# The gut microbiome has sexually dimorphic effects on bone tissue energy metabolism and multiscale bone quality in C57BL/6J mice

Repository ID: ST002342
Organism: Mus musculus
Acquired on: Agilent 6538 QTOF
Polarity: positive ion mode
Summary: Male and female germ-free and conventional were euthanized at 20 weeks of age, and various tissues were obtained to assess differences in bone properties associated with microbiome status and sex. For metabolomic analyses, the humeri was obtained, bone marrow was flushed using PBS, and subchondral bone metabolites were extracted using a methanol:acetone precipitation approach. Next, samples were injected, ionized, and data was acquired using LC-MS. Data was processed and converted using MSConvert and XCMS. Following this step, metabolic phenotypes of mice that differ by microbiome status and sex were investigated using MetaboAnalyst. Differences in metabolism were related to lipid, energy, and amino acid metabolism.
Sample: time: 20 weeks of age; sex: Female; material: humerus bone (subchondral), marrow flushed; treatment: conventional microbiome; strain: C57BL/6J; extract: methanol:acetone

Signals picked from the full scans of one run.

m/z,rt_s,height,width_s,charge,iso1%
141.953,454,4.4e3,48,-,-
141.933,454,3.2e3,90,-,-
143.991,454,2.4e3,12,-,-
104.951,454,2.2e3,15,-,-
116.951,455,2.2e3,16,-,-
217.103,457,4.3e3,15,-,-
132.099,457,2.6e3,48,-,-
250.878,457,2.1e3,8,-,-
226.152,458,2.4e3,109,-,-
204.884,459,3.8e3,132,-,-
305.148,461,1.7e3,18,-,-
127.028,461,1.7e3,14,-,-
133.964,461,1.6e3,12,-,-
200.034,462,4.0e3,54,-,-
536.238,463,4.8e3,14,2,56
112.083,463,2.5e3,75,-,-
111.965,463,2.1e3,10,-,-
104.954,463,1.6e3,10,-,-
217.097,465,4.8e3,11,-,-
102.053,465,2.8e3,22,-,-
192.121,465,1.8e3,22,-,-
136.057,466,6.5e3,22,-,-
125.068,466,2.7e3,56,-,-
242.126,466,2.3e3,15,-,-
1049.487,466,1.7e3,7,-,-
283.031,466,1.5e3,12,-,-
133.924,467,9.0e3,72,-,-
152.901,467,7.0e3,187,-,-
139.100,467,3.3e3,27,-,-
238.997,467,2.5e3,27,-,-
148.110,469,4.1e3,63,-,-
212.140,469,3.9e3,110,-,-
122.080,469,2.0e3,12,-,-
376.093,470,5.6e3,14,-,-
139.117,470,2.3e3,19,-,-
227.111,470,1.9e3,18,-,-
154.129,470,1.9e3,8,-,-
126.101,472,6.1e3,59,-,-
191.072,472,5.6e3,40,-,-
111.051,472,3.5e3,38,-,-
189.154,473,4.2e3,31,-,-
185.058,473,3.8e3,44,-,-
217.103,473,3.8e3,10,-,-
102.088,473,2.5e3,125,-,-
140.919,473,2.3e3,18,-,-
110.129,473,1.9e3,50,-,-
111.073,474,1.0e4,46,-,-
126.965,474,8.5e3,12,-,-
147.108,474,8.2e3,46,-,-
153.060,474,5.4e3,20,-,-
130.155,474,2.9e3,79,-,-
178.884,474,2.1e3,10,-,-
112.072,474,2.0e3,26,-,-
189.158,476,4.0e3,15,-,-
136.976,476,1.6e3,26,-,-
212.100,477,5.0e3,59,-,-
193.923,478,5.4e3,19,-,-
115.975,478,5.0e3,168,-,-
123.054,478,3.0e3,93,-,-
101.990,478,1.5e3,14,-,-
124.202,478,1.5e3,5,-,-
124.272,478,1.3e3,19,-,-
168.111,480,6.1e3,59,-,-
125.984,480,3.8e3,105,-,-
285.089,480,3.6e3,53,-,-
130.998,480,1.7e3,12,-,-
115.960,481,6.2e3,80,-,-
153.064,481,5.2e3,29,-,-
152.055,481,4.5e3,38,-,-
305.154,481,1.9e3,27,-,-
116.951,481,1.8e3,11,-,-
143.995,482,4.6e3,131,-,-
125.964,482,2.1e3,44,-,-
124.160,484,2.6e3,19,-,-
124.175,487,1.9e3,75,-,-
136.069,488,2.2e3,8,-,-
118.964,488,2.1e3,195,-,-
665.296,489,5.7e3,7,2,49
153.060,489,4.5e3,30,-,-
217.097,491,4.0e3,16,-,-
108.957,491,3.6e3,53,-,-
113.939,491,3.2e3,78,-,-
140.919,491,2.5e3,19,-,-
109.987,491,2.3e3,227,-,-
178.884,491,2.2e3,14,-,-
574.124,491,1.4e3,10,-,-
220.880,492,3.8e3,210,-,-
116.947,492,2.2e3,14,-,-
217.103,495,5.0e3,42,-,-
532.170,495,3.5e3,10,-,-
220.860,495,1.9e3,22,-,-
112.072,495,1.5e3,10,-,-
124.163,496,2.3e3,16,-,-
161.101,496,1.5e3,8,-,-
174.874,497,5.1e3,128,-,-
139.104,497,3.4e3,94,-,-
139.117,497,2.0e3,15,-,-
188.914,499,9.1e3,153,-,-
108.961,499,3.6e3,7,-,-
154.899,499,2.0e3,16,-,-
